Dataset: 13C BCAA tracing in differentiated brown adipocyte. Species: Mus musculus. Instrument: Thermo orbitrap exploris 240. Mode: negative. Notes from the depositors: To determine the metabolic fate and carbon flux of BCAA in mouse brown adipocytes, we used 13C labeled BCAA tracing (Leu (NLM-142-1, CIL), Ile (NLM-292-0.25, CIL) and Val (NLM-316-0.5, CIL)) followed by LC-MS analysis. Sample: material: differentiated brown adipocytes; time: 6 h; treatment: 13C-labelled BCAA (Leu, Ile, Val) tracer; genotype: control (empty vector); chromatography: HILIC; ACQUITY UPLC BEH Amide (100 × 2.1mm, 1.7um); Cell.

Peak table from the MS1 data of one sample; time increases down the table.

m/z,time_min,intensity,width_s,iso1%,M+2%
117.9287,8.92,8.4e4,85,-,-
195.9058,8.94,6.2e5,3,-,-
136.1075,8.94,1.7e5,14,-,-
323.1462,8.94,1.1e5,4,-,-
173.9575,8.99,5.2e5,22,-,-
217.0030,8.99,4.3e5,24,-,-
208.9346,9.01,7.0e5,7,-,-
247.9900,9.01,1.9e5,77,-,-
188.9516,9.01,9.4e4,122,-,-
116.9286,9.02,5.9e5,29,-,-
193.0264,9.10,1.2e5,11,-,-
305.0233,9.12,1.3e5,71,-,-
94.9806,9.13,2.0e5,41,-,-
246.9812,9.17,1.0e5,93,-,-
154.9474,9.19,6.8e5,13,-,-
202.0824,9.19,1.0e5,4,23,-
136.1075,9.24,1.8e5,58,-,-
166.9837,9.29,3.9e5,59,-,-
101.0244,9.32,2.4e5,49,-,-
94.9806,9.35,2.3e5,16,-,-
96.9696,9.35,1.9e5,46,-,-
283.0287,9.35,1.3e5,85,-,-
179.0381,9.38,2.2e5,53,-,-
196.9943,9.46,4.8e5,53,-,-
174.9924,9.46,9.7e4,127,-,-
193.0264,9.47,1.1e5,14,-,-
174.9550,9.49,4.1e5,6,-,-
195.9058,9.51,6.5e5,64,-,-
244.9611,9.53,8.5e4,74,-,-
174.9547,9.54,4.1e5,57,-,-
126.9051,9.54,1.6e5,73,-,-
154.9474,9.55,7.5e5,21,-,-
350.8600,9.57,2.0e5,79,-,-
193.0264,9.57,9.5e4,25,-,-
364.8888,9.58,8.6e4,56,-,-
179.0381,9.60,2.3e5,17,-,-
351.8599,9.61,7.0e4,57,-,-
250.9816,9.62,1.4e5,76,-,-
304.9280,9.62,7.6e4,69,-,-
154.9474,9.64,7.5e5,4,-,-
116.9286,9.64,5.4e5,19,-,-
288.9091,9.64,1.8e5,70,-,-
236.9531,9.66,3.9e5,90,-,-
223.0200,9.69,2.5e5,91,-,-
233.9243,9.69,1.8e5,69,-,-
123.9021,9.70,8.3e4,66,-,-
119.0350,9.72,4.5e5,57,-,-
312.8991,9.72,7.1e4,56,20,-
166.9837,9.73,4.1e5,6,-,-
75.0088,9.73,2.2e5,68,-,-
174.9621,9.73,9.8e4,81,-,-
263.0126,9.73,8.8e4,87,-,-
154.9474,9.75,7.7e5,7,-,-
184.0285,9.75,8.0e4,91,-,-
392.9074,9.75,7.4e4,67,-,-
315.9279,9.76,1.7e5,77,-,-
103.0401,9.76,7.4e4,103,-,-
217.0030,9.77,5.2e5,50,-,-
299.0063,9.77,1.9e5,67,-,-
174.9547,9.79,4.5e5,25,-,-
166.9837,9.79,4.2e5,21,-,-
683.2678,9.79,1.4e5,10,26,-
381.0091,9.79,9.3e4,64,-,-
256.9613,9.79,8.8e4,79,-,-
154.9474,9.80,8.2e5,7,-,-
391.9079,9.81,2.8e5,66,-,-
292.9460,9.81,1.9e5,79,-,-
121.0295,9.81,1.6e5,217,10,-
336.9644,9.81,9.6e4,71,-,-
173.9575,9.83,6.6e5,62,-,-
227.0049,9.83,2.7e5,85,5,-
293.1760,9.86,1.5e5,112,-,-
325.9675,9.86,7.3e4,74,-,-
314.9308,9.87,2.8e5,78,-,-
295.9205,9.87,1.0e5,76,-,-
155.9470,9.87,9.0e4,81,-,-
114.9363,9.87,8.8e4,65,-,-
233.9787,9.88,1.3e5,81,-,-
234.9215,9.88,1.2e5,73,-,-
234.9759,9.88,9.8e4,82,-,-
287.9117,9.88,7.4e4,61,-,-
237.9502,9.90,1.6e5,84,-,-
154.9474,9.91,7.7e5,12,-,-
286.9121,9.91,4.4e5,65,-,-
126.9051,9.91,1.7e5,21,-,-
311.9018,9.91,1.1e5,60,-,-
310.9022,9.92,5.0e5,63,-,-
370.8684,9.92,1.1e5,62,29,-
332.8596,9.92,7.8e4,57,-,-
330.8616,9.92,7.8e4,51,-,-
254.9612,9.94,2.5e5,74,-,-
252.8842,9.94,2.4e5,53,-,-
171.1027,9.94,8.3e4,152,-,-
210.9316,9.95,5.7e5,67,-,-
292.8916,9.95,2.1e5,67,-,-
193.0264,9.95,1.1e5,7,18,-
80.9168,9.95,1.0e5,85,-,-
235.1816,9.96,2.8e5,12,14,-
209.9342,9.96,1.4e5,52,16,38
179.0381,9.98,2.5e5,8,8,-
